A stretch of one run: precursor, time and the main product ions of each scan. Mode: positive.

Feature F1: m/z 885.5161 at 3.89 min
m/z 123.0430 | 7 / 130.0873 | 7 / 343.1660 | 22 / 466.2365 | 8 / 468.2540 | 18 / 635.3483 | 8 / 760.4288 | 21 / 761.4283 | 8 / 883.4787 | 16 / 885.5084 | 100

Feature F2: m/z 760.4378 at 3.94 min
m/z 177.0586 | 5 / 187.1026 | 6 / 261.8767 | 6 / 300.1479 | 6 / 343.1641 | 100 / 344.1716 | 20 / 456.2556 | 6 / 468.2549 | 37 / 469.2512 | 15 / 760.4340 | 18

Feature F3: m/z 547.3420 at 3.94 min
m/z 255.1859 | 100 / 256.1912 | 23 / 299.1725 | 13 / 300.1828 | 34 / 301.1845 | 7 / 422.2415 | 13 / 424.2598 | 11 / 425.2657 | 7 / 436.2059 | 13 / 545.3414 | 12

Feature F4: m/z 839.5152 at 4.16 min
m/z 155.0695 | 22 / 194.1179 | 20 / 298.1627 | 31 / 422.2430 | 72 / 423.2493 | 47 / 424.2480 | 18 / 547.3278 | 100 / 548.3311 | 30 / 589.3323 | 25 / 716.4349 | 16

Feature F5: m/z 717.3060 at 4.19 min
m/z 136.0777 | 74 / 155.0753 | 46 / 166.0886 | 60 / 225.1370 | 50 / 257.0785 | 50 / 563.2757 | 64 / 564.2661 | 53 / 580.2655 | 100 / 581.2646 | 49 / 639.3167 | 57

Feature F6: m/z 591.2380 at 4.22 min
m/z 168.1010 | 14 / 180.1036 | 19 / 181.1052 | 11 / 243.0652 | 11 / 299.0539 | 100 / 300.0561 | 16 / 303.1618 | 10 / 330.1050 | 13 / 466.1485 | 25 / 466.2386 | 13

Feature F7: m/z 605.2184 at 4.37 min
m/z 126.0919 | 5 / 315.0499 | 21 / 316.0554 | 3 / 406.0934 | 8 / 407.0941 | 4 / 462.1197 | 3 / 479.1191 | 6 / 480.1282 | 100 / 481.1295 | 28 / 482.1327 | 4

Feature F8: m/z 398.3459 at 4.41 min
m/z 98.0973 | 1 / 398.3412 | 100

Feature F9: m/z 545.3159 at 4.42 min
m/z 299.1416 | 20 / 347.1998 | 10 / 348.2076 | 28 / 361.2093 | 10 / 362.2125 | 9 / 406.2105 | 27 / 420.2302 | 60 / 421.2334 | 100 / 422.2410 | 54 / 423.2494 | 19

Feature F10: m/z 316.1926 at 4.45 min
m/z 123.0457 | 67 / 124.0770 | 10 / 131.0477 | 14 / 149.0595 | 14 / 161.0575 | 12 / 175.0752 | 10 / 194.1555 | 20 / 227.1101 | 11 / 262.1783 | 15 / 316.1912 | 100

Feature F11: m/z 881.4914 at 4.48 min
m/z 155.0716 | 14 / 430.3272 | 14 / 431.3344 | 9 / 464.2173 | 100 / 465.2187 | 28 / 490.3061 | 11 / 490.3564 | 19 / 589.3041 | 69 / 590.2951 | 28 / 756.3770 | 12

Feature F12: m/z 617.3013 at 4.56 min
m/z 148.0762 | 81 / 150.0905 | 27 / 166.0859 | 50 / 168.0985 | 28 / 255.1113 | 30 / 262.0802 | 26 / 291.1761 | 30 / 477.9868 | 39 / 540.0059 | 100 / 558.0177 | 50

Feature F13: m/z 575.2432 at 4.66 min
m/z 147.0437 | 5 / 180.1030 | 6 / 270.0764 | 4 / 312.0869 | 5 / 330.0976 | 89 / 331.0990 | 12 / 332.1000 | 5 / 450.1540 | 100 / 451.1585 | 33 / 575.2362 | 6

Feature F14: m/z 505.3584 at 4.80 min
m/z 241.1711 | 9 / 242.1702 | 3 / 255.1856 | 78 / 256.1928 | 100 / 257.1994 | 20 / 380.2707 | 16 / 381.2767 | 19 / 382.2817 | 8 / 503.3366 | 4 / 505.3516 | 15

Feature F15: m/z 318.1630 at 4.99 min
m/z 121.0910 | 7 / 134.0954 | 10 / 138.0940 | 9 / 180.1024 | 100 / 181.1074 | 11 / 206.0490 | 29 / 207.0561 | 6 / 224.0597 | 47 / 240.0564 | 18 / 242.0699 | 48

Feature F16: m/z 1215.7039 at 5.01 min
m/z 155.0704 | 8 / 199.0965 | 4 / 202.0855 | 6 / 315.1679 | 35 / 316.1691 | 4 / 327.1683 | 24 / 619.3458 | 100 / 620.3494 | 31 / 621.3536 | 9 / 637.3428 | 5

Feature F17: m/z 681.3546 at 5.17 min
m/z 101.0598 | 3 / 195.0916 | 3 / 243.0877 | 28 / 377.1446 | 24 / 378.0995 | 6 / 378.1539 | 100 / 379.1581 | 17 / 380.1645 | 4 / 417.1210 | 3 / 563.2750 | 4

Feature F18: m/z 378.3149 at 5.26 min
m/z 95.0605 | 10 / 122.0790 | 3 / 209.1305 | 5 / 305.2955 | 100 / 306.2966 | 17 / 332.3043 | 39 / 333.3070 | 9 / 334.3210 | 16 / 376.2577 | 10 / 378.3129 | 25

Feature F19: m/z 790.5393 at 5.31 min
m/z 315.2301 | 33 / 333.2370 | 6 / 357.2750 | 7 / 358.2804 | 7 / 359.2825 | 6 / 398.1939 | 7 / 398.2411 | 100 / 399.2463 | 28 / 399.2824 | 22 / 415.2819 | 7

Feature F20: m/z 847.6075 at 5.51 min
m/z 155.0741 | 7 / 180.1036 | 9 / 236.2442 | 7 / 409.1726 | 10 / 413.2675 | 100 / 414.2692 | 32 / 415.2752 | 7 / 455.3112 | 8 / 457.3268 | 45 / 458.3237 | 7

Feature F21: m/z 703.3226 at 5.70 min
m/z 155.0696 | 6 / 159.1211 | 8 / 254.2006 | 9 / 463.1599 | 7 / 510.2627 | 7 / 566.2919 | 18 / 567.2936 | 21 / 568.2974 | 12 / 569.3180 | 7 / 703.3128 | 100

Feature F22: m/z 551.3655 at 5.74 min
m/z 126.0922 | 3 / 136.1116 | 18 / 137.1141 | 3 / 165.0909 | 6 / 180.1022 | 100 / 181.1048 | 14 / 259.1771 | 5 / 299.1783 | 3 / 300.1803 | 4 / 549.3746 | 3

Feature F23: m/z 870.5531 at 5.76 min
m/z 216.0633 | 7 / 254.2482 | 8 / 285.2420 | 100 / 286.2473 | 21 / 365.2110 | 7 / 405.2019 | 6 / 408.2505 | 14 / 426.2607 | 45 / 427.2670 | 6 / 448.2413 | 7

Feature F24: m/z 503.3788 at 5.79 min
m/z 137.0596 | 36 / 173.1264 | 42 / 274.0486 | 31 / 311.1411 | 32 / 337.2744 | 57 / 338.2727 | 42 / 378.2487 | 37 / 485.3627 | 68 / 501.3109 | 46 / 501.3446 | 100

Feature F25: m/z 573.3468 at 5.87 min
m/z 146.0567 | 17 / 148.0742 | 22 / 202.0844 | 100 / 203.0862 | 10 / 281.1622 | 10 / 315.1670 | 79 / 316.1726 | 16 / 327.1674 | 37 / 328.1660 | 8 / 573.3388 | 14

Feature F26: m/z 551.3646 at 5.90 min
m/z 124.0756 | 5 / 136.1120 | 53 / 180.1016 | 100 / 181.1053 | 12 / 259.1812 | 30 / 260.1833 | 6 / 300.1842 | 4 / 301.1911 | 9 / 426.2737 | 11 / 427.2808 | 4

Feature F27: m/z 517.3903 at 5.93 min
m/z 174.0212 | 2 / 252.2676 | 4 / 264.2707 | 6 / 487.3750 | 28 / 488.3805 | 9 / 489.3726 | 2 / 491.3070 | 2 / 500.3564 | 2 / 515.3611 | 11 / 517.3843 | 100

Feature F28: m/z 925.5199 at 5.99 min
m/z 129.1035 | 11 / 187.1082 | 100 / 188.1112 | 7 / 209.0923 | 8 / 298.1403 | 11 / 299.2652 | 15 / 316.1469 | 9 / 499.2781 | 8 / 922.0064 | 12 / 923.0054 | 8

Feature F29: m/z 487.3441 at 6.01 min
m/z 109.1026 | 41 / 140.0366 | 48 / 192.9870 | 36 / 195.1331 | 38 / 273.2208 | 40 / 299.2652 | 39 / 337.2677 | 93 / 447.2237 | 38 / 484.2945 | 42 / 485.3280 | 100

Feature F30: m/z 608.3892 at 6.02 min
m/z 115.0863 | 8 / 171.1245 | 10 / 182.0889 | 11 / 199.1166 | 20 / 273.1428 | 61 / 286.1509 | 100 / 287.1541 | 13 / 335.1263 | 56 / 336.1302 | 15 / 606.4455 | 8

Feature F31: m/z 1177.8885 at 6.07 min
m/z 339.2673 | 6 / 357.2776 | 100 / 358.2810 | 25 / 359.2847 | 3 / 375.2880 | 18 / 376.2910 | 5 / 767.5776 | 3 / 785.5880 | 13 / 786.5905 | 6

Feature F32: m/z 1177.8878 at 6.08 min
m/z 339.2673 | 6 / 357.2776 | 100 / 358.2808 | 26 / 359.2845 | 3 / 375.2883 | 17 / 376.2920 | 4 / 767.5778 | 2 / 785.5878 | 12 / 786.5907 | 6

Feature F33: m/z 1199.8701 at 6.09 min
m/z 415.2804 | 100 / 416.2840 | 26 / 417.2880 | 4 / 433.2918 | 8 / 434.2941 | 2 / 807.5686 | 12 / 808.5729 | 6

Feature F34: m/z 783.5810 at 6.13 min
m/z 319.2406 | 5 / 337.2512 | 38 / 338.2548 | 10 / 339.2647 | 5 / 355.2618 | 100 / 356.2655 | 29 / 357.2776 | 56 / 358.2807 | 14 / 373.2729 | 50 / 374.2761 | 14

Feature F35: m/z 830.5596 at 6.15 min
m/z 155.0114 | 2 / 216.0631 | 5 / 268.2613 | 8 / 299.2574 | 100 / 300.2606 | 18 / 379.2220 | 8 / 422.2656 | 19 / 423.2690 | 5 / 440.2757 | 49 / 441.2776 | 12

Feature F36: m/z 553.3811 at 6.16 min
m/z 126.0900 | 3 / 136.1117 | 24 / 180.1010 | 100 / 181.1039 | 14 / 228.9808 | 3 / 261.1936 | 5 / 305.1900 | 3 / 426.2776 | 5 / 435.1811 | 4 / 478.2149 | 3

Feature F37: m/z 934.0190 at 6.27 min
m/z 129.1015 | 12 / 187.1079 | 100 / 188.1096 | 11 / 209.0910 | 13 / 298.1406 | 9 / 316.1479 | 6 / 387.1346 | 5 / 428.2522 | 5 / 499.2814 | 6 / 500.2078 | 5

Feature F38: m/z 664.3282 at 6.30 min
m/z 267.1744 | 17 / 285.1839 | 100 / 286.1885 | 36 / 331.1886 | 61 / 332.1927 | 25 / 334.1401 | 86 / 335.2190 | 26 / 337.1021 | 16 / 337.2367 | 40 / 353.1726 | 14

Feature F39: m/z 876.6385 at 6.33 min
m/z 155.0107 | 2 / 216.0628 | 6 / 268.2636 | 6 / 299.2567 | 100 / 300.2606 | 10 / 379.2256 | 9 / 422.2657 | 22 / 423.2657 | 3 / 440.2748 | 62 / 441.2788 | 9

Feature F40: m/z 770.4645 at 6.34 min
m/z 269.2661 | 11 / 299.2563 | 100 / 300.2587 | 33 / 353.1631 | 7 / 379.2220 | 10 / 422.2734 | 11 / 440.2756 | 31 / 441.3278 | 9 / 622.0292 | 11 / 623.0220 | 7

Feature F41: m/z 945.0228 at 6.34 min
m/z 171.1152 | 19 / 201.1239 | 82 / 299.2559 | 46 / 371.1384 | 86 / 440.2766 | 28 / 456.2289 | 42 / 462.2553 | 25 / 484.2202 | 100 / 485.2242 | 26 / 597.3031 | 44

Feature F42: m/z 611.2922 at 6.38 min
m/z 121.1000 | 4 / 201.1311 | 4 / 301.1492 | 10 / 484.2806 | 11 / 485.2689 | 6 / 552.2642 | 6 / 567.2750 | 6 / 609.3388 | 5 / 609.4481 | 4 / 611.2836 | 100

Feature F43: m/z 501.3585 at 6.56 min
m/z 149.0969 | 4 / 173.1288 | 4 / 195.0076 | 8 / 203.0695 | 5 / 337.2686 | 20 / 338.2717 | 7 / 457.2312 | 9 / 458.2359 | 4 / 499.3362 | 20 / 501.3538 | 100

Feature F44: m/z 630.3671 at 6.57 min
m/z 98.9830 | 13 / 155.0101 | 85 / 155.0671 | 5 / 162.0749 | 100 / 163.0803 | 5 / 173.0220 | 13 / 180.0994 | 7 / 229.0493 | 32 / 470.2954 | 7 / 547.3560 | 6

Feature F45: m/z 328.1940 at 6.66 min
m/z 103.0548 | 46 / 131.0496 | 100 / 132.0518 | 12 / 135.0444 | 6 / 152.1049 | 4 / 157.0632 | 4 / 161.0560 | 12 / 179.0787 | 4 / 187.0742 | 5 / 227.1083 | 4

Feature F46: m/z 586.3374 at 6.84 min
m/z 122.0548 | 11 / 140.0693 | 26 / 158.0822 | 44 / 220.0448 | 12 / 294.0737 | 10 / 313.2733 | 100 / 314.2724 | 28 / 514.2864 | 18 / 554.2462 | 12 / 558.0182 | 33

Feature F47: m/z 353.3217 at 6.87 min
m/z 98.9730 | 36 / 121.1013 | 25 / 126.0819 | 27 / 158.9918 | 20 / 177.0073 | 34 / 189.1663 | 21 / 265.2614 | 72 / 291.2770 | 28 / 309.2911 | 100 / 310.2868 | 24

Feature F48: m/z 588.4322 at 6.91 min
m/z 147.0812 | 13 / 161.1305 | 15 / 254.1709 | 13 / 255.2135 | 23 / 273.2218 | 72 / 383.2950 | 41 / 412.3200 | 44 / 528.4070 | 100 / 529.4010 | 38 / 558.0216 | 15

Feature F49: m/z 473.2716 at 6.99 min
m/z 190.9641 | 18 / 195.0049 | 18 / 228.9801 | 20 / 255.2121 | 25 / 308.9441 | 35 / 313.2735 | 75 / 364.9728 | 16 / 433.2322 | 100 / 449.1960 | 51 / 467.2052 | 20

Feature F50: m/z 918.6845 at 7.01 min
m/z 216.0640 | 6 / 282.2762 | 5 / 313.2733 | 100 / 314.2766 | 23 / 393.2390 | 13 / 436.2819 | 21 / 437.2849 | 5 / 454.2921 | 65 / 455.2966 | 12 / 476.2762 | 6

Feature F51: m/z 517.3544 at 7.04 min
m/z 145.0494 | 6 / 156.1369 | 11 / 184.0719 | 3 / 196.0954 | 3 / 208.0951 | 4 / 286.0242 | 11 / 459.2205 | 4 / 459.2552 | 4 / 515.3682 | 14 / 517.3486 | 100

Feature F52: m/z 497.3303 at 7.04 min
m/z 104.1067 | 16 / 165.0893 | 7 / 184.0735 | 100 / 185.0755 | 6 / 258.1104 | 4 / 313.2729 | 5 / 333.2393 | 12 / 335.2547 | 3 / 495.3342 | 4 / 497.3234 | 37

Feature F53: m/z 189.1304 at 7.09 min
m/z 118.9422 | 9 / 131.0871 | 16 / 135.0845 | 9 / 145.0623 | 9 / 147.1148 | 11 / 156.0952 | 12 / 159.0809 | 100 / 160.0869 | 9 / 174.1045 | 76 / 189.1291 | 37

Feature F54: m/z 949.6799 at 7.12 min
m/z 149.0978 | 9 / 189.1287 | 25 / 313.2743 | 100 / 314.2766 | 16 / 315.2811 | 6 / 411.3603 | 9 / 449.2665 | 11 / 467.2778 | 11 / 487.3802 | 25 / 488.3879 | 8

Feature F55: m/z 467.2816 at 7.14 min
m/z 98.9840 | 14 / 149.0970 | 100 / 150.0982 | 9 / 155.0105 | 23 / 174.1042 | 10 / 175.1109 | 10 / 189.1271 | 81 / 190.1308 | 12 / 203.1422 | 17 / 313.2765 | 37

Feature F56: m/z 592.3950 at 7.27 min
m/z 115.0840 | 6 / 157.0974 | 10 / 158.0840 | 5 / 182.0907 | 12 / 199.1183 | 20 / 200.1018 | 9 / 217.1296 | 100 / 218.1325 | 11 / 261.0917 | 6 / 320.1369 | 10

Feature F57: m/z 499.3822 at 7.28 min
m/z 165.0909 | 26 / 184.0740 | 81 / 337.2716 | 100 / 385.3042 | 25 / 415.3161 | 65 / 459.2469 | 23 / 469.3656 | 84 / 470.3729 | 40 / 497.3213 | 34 / 497.3599 | 53

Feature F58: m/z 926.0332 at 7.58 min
m/z 171.1125 | 25 / 183.1523 | 23 / 274.0905 | 25 / 343.1416 | 24 / 371.1376 | 100 / 456.2317 | 24 / 484.2210 | 84 / 597.3062 | 67 / 668.3436 | 43 / 739.3815 | 31

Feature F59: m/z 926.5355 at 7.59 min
m/z 343.1445 | 20 / 371.1389 | 100 / 372.1422 | 21 / 456.2286 | 27 / 484.2216 | 94 / 485.2240 | 36 / 597.3104 | 47 / 598.3133 | 33 / 668.3469 | 27 / 739.3904 | 29

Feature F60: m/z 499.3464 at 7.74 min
m/z 155.0075 | 18 / 184.0723 | 16 / 327.2879 | 100 / 328.3011 | 31 / 335.2547 | 26 / 347.2458 | 19 / 481.3255 | 28 / 496.4248 | 57 / 497.3649 | 47 / 497.4125 | 24

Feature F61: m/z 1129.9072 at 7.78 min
m/z 149.1328 | 5 / 195.1372 | 5 / 245.2252 | 5 / 249.1852 | 5 / 323.2737 | 14 / 324.2764 | 4 / 341.2842 | 25 / 342.2881 | 7 / 359.2946 | 100 / 360.2980 | 26

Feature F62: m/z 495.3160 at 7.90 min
m/z 98.9841 | 43 / 155.0109 | 100 / 156.0155 | 9 / 165.0934 | 8 / 173.0230 | 9 / 229.0493 | 7 / 327.2933 | 4 / 335.2542 | 5 / 353.3049 | 16 / 354.3081 | 7

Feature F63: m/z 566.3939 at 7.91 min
m/z 151.0753 | 3 / 165.0914 | 100 / 166.0952 | 11 / 177.0915 | 4 / 191.1070 | 3 / 205.1227 | 6 / 427.3572 | 11 / 428.3592 | 4

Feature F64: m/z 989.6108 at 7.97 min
m/z 98.9821 | 6 / 155.0117 | 100 / 155.0693 | 10 / 173.0206 | 42 / 229.0467 | 70 / 247.0595 | 22 / 249.2581 | 9 / 495.3068 | 26 / 496.3185 | 8 / 533.2651 | 6

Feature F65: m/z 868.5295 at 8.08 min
m/z 180.1012 | 31 / 297.1225 | 10 / 301.1550 | 100 / 302.1598 | 12 / 462.2076 | 11 / 489.3102 | 13 / 501.3139 | 13 / 584.2626 | 14 / 666.3897 | 14 / 789.4567 | 23

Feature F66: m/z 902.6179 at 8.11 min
m/z 106.0502 | 8 / 155.0104 | 13 / 260.0546 | 7 / 341.3044 | 100 / 342.3078 | 19 / 354.2997 | 9 / 421.2729 | 29 / 422.2769 | 6 / 508.3034 | 10 / 526.3141 | 16

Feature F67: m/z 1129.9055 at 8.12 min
m/z 149.1329 | 3 / 195.1385 | 4 / 249.1853 | 3 / 263.2010 | 3 / 323.2734 | 5 / 341.2839 | 16 / 342.2874 | 4 / 359.2944 | 100 / 360.2976 | 27 / 361.3011 | 3

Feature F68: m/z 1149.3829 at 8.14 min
m/z 341.2838 | 10 / 357.2794 | 8 / 359.2949 | 100 / 360.2984 | 27 / 399.2868 | 68 / 400.2918 | 14 / 755.5269 | 36 / 756.5300 | 21 / 773.5367 | 25 / 774.5419 | 11

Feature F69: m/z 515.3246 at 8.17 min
m/z 176.9922 | 9 / 413.1940 | 6 / 415.2168 | 9 / 417.2090 | 6 / 431.2289 | 5 / 433.2121 | 6 / 469.2409 | 5 / 473.2675 | 8 / 513.3421 | 7 / 515.3203 | 100

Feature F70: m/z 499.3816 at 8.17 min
m/z 155.0115 | 8 / 156.0137 | 3 / 397.2426 | 4 / 415.2506 | 5 / 433.2647 | 22 / 451.2741 | 27 / 469.3637 | 23 / 470.3716 | 9 / 497.3612 | 8 / 499.3746 | 100

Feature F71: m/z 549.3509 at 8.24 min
m/z 180.1024 | 20 / 181.1069 | 3 / 229.1696 | 3 / 255.1490 | 3 / 257.1649 | 100 / 258.1685 | 18 / 422.2443 | 8 / 423.2497 | 4

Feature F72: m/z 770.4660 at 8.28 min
m/z 145.0610 | 100 / 327.1075 | 35 / 445.3742 | 27 / 459.3318 | 28 / 503.3588 | 32 / 520.3860 | 39 / 623.4048 | 69 / 624.4094 | 40 / 677.4183 | 26 / 753.4486 | 27

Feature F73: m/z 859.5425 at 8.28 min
m/z 169.0283 | 2 / 247.2080 | 2 / 273.0961 | 2 / 313.2702 | 4 / 399.3254 | 2 / 437.1915 | 2 / 529.2463 | 2 / 549.3694 | 2 / 581.2542 | 2 / 859.5370 | 100

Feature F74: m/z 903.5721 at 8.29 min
m/z 131.0727 | 3 / 155.0703 | 7 / 235.1331 | 3 / 324.1894 | 2 / 457.3401 | 3 / 470.3319 | 3 / 471.3453 | 3 / 533.2921 | 2 / 622.0273 | 3 / 903.5638 | 100

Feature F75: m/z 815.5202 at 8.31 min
m/z 155.0684 | 2 / 184.0660 | 2 / 239.0906 | 2 / 370.2307 | 2 / 383.1939 | 2 / 471.3447 | 2 / 515.3047 | 2 / 552.5323 | 4 / 630.2941 | 2 / 815.5103 | 100

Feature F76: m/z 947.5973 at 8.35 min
m/z 133.0876 | 4 / 338.1820 | 3 / 447.2483 | 4 / 470.3394 | 3 / 471.3493 | 4 / 491.3006 | 3 / 496.3078 | 4 / 497.3602 | 5 / 499.3400 | 3 / 947.5863 | 100

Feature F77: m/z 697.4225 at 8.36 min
m/z 179.1317 | 2 / 235.0503 | 2 / 269.0951 | 3 / 287.1448 | 2 / 323.2564 | 6 / 345.2012 | 2 / 524.5140 | 2 / 639.4053 | 5 / 640.4280 | 2 / 697.4128 | 100

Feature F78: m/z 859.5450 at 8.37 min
m/z 429.3241 | 2 / 434.3329 | 1 / 455.3099 | 1 / 481.3352 | 1 / 859.5344 | 100

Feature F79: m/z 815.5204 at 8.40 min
m/z 339.2638 | 1 / 357.2755 | 1 / 380.2147 | 1 / 397.2726 | 1 / 398.2810 | 1 / 439.3318 | 1 / 441.3401 | 1 / 443.3467 | 1 / 552.5311 | 1 / 815.5089 | 100

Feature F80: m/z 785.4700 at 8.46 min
m/z 165.0902 | 1 / 184.0733 | 10 / 413.2337 | 2 / 431.2484 | 4 / 449.2580 | 9 / 450.2606 | 1 / 487.3691 | 1 / 488.3576 | 1 / 727.4605 | 3 / 785.4645 | 100

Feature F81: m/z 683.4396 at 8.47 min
m/z 109.1052 | 1 / 218.9582 | 1 / 243.1245 | 1 / 297.2635 | 1 / 316.1238 | 1 / 327.1840 | 1 / 365.1340 | 1 / 411.2418 | 1 / 681.4954 | 1 / 683.4331 | 100

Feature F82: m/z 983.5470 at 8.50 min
m/z 104.0917 | 3 / 151.0758 | 3 / 155.0692 | 7 / 156.0741 | 5 / 173.1315 | 2 / 203.0926 | 2 / 258.1392 | 2 / 359.2469 | 3 / 388.4713 | 3 / 983.5331 | 100

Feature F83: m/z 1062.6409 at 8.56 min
m/z 104.1047 | 1 / 339.2220 | 1 / 357.2269 | 2 / 375.2394 | 2 / 524.3658 | 2 / 639.4841 | 9 / 640.4815 | 4 / 641.5000 | 1 / 763.4258 | 1 / 1062.6295 | 100

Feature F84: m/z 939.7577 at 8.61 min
m/z 339.2202 | 16 / 340.2240 | 3 / 357.2308 | 48 / 358.2348 | 9 / 375.2408 | 14 / 376.2457 | 3 / 639.4849 | 100 / 640.4891 | 39 / 641.4916 | 9

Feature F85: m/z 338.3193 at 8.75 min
m/z 254.2807 | 3 / 268.3005 | 100 / 269.3021 | 20 / 296.2899 | 3 / 310.3256 | 3 / 338.3153 | 36

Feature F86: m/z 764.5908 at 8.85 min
m/z 155.0122 | 18 / 294.3163 | 64 / 295.3222 | 13 / 312.3269 | 28 / 321.2384 | 10 / 392.2936 | 9 / 423.2851 | 10 / 448.3153 | 21 / 466.3323 | 100 / 467.3297 | 22

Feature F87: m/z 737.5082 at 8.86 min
m/z 187.0380 | 71 / 321.2372 | 100 / 363.2956 | 55 / 364.2892 | 35 / 427.3613 | 29 / 436.3335 | 60 / 437.2036 | 37 / 437.2683 | 72 / 441.2555 | 55 / 485.3582 | 37

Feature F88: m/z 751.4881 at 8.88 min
m/z 321.2393 | 11 / 338.2082 | 2 / 338.3221 | 2 / 436.3467 | 3 / 455.3188 | 3 / 456.2332 | 2 / 470.3176 | 2 / 590.4236 | 2 / 693.4692 | 3 / 751.4800 | 100

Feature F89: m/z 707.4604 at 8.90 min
m/z 133.1061 | 1 / 161.1308 | 1 / 185.0748 | 1 / 217.1931 | 1 / 256.0576 | 1 / 337.1073 | 1 / 449.3155 | 1 / 649.4553 | 5 / 650.4480 | 1 / 707.4553 | 100

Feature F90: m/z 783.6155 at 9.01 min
m/z 184.0749 | 2 / 321.2773 | 4 / 484.3515 | 39 / 485.3589 | 100 / 486.3628 | 30 / 487.3654 | 4

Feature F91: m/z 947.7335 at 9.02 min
m/z 321.2785 | 4 / 483.3461 | 4 / 484.3520 | 100 / 485.3585 | 89 / 486.3616 | 27 / 487.3655 | 3

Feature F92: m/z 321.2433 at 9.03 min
m/z 163.0016 | 4 / 183.1178 | 4 / 193.1259 | 6 / 199.1016 | 5 / 203.0552 | 4 / 205.0785 | 4 / 215.0981 | 3 / 245.1437 | 4 / 251.0848 | 3 / 321.2386 | 100

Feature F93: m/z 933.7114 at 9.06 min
m/z 337.2051 | 8 / 355.2153 | 27 / 356.2186 | 5 / 373.2260 | 10 / 374.2305 | 2 / 635.4545 | 100 / 636.4578 | 39 / 637.4603 | 9

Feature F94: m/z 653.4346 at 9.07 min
m/z 215.0583 | 24 / 271.0844 | 14 / 289.0944 | 10 / 299.1144 | 9 / 353.1770 | 16 / 355.1773 | 12 / 371.1880 | 100 / 372.1910 | 23 / 373.1889 | 47 / 375.1844 | 15

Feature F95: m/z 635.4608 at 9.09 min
m/z 321.2376 | 3 / 337.2064 | 26 / 338.2092 | 4 / 355.2157 | 100 / 356.2192 | 21 / 357.2217 | 3 / 373.2251 | 35 / 374.2273 | 7 / 378.2347 | 2 / 635.4540 | 14

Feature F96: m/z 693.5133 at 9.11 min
m/z 217.0532 | 13 / 321.2398 | 85 / 322.2435 | 25 / 337.2040 | 14 / 355.2128 | 23 / 373.1872 | 12 / 373.2235 | 14 / 395.2565 | 100 / 395.3138 | 12 / 396.2627 | 36

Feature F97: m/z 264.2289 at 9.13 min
m/z 91.0564 | 7 / 112.0753 | 15 / 113.0790 | 7 / 122.0978 | 8 / 124.1114 | 7 / 134.0985 | 7 / 138.0943 | 11 / 166.1196 | 8 / 238.9148 | 8 / 264.2324 | 100

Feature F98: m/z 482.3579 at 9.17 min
m/z 137.0969 | 4 / 165.0916 | 84 / 166.0944 | 15 / 186.0641 | 7 / 189.1608 | 4 / 257.0632 | 3 / 317.2158 | 3 / 321.2768 | 100 / 322.2771 | 12 / 337.2389 | 5

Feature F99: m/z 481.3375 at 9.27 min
m/z 149.0971 | 7 / 165.0914 | 100 / 166.0949 | 16 / 177.0902 | 6 / 179.1054 | 6 / 205.1225 | 8 / 233.1596 | 5 / 317.2458 | 17 / 318.2479 | 8 / 321.2763 | 58

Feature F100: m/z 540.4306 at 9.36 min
m/z 102.0912 | 4 / 123.1185 | 11 / 184.0730 | 4 / 256.2616 | 7 / 283.2621 | 35 / 284.2680 | 7 / 340.3212 | 100 / 341.3236 | 31 / 342.3316 | 6 / 540.4231 | 17

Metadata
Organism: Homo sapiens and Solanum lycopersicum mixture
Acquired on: maXis
Serum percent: 0
Material: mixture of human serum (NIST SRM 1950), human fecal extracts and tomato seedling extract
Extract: 70/30 methanol/water, SPE Oasis HLB
Data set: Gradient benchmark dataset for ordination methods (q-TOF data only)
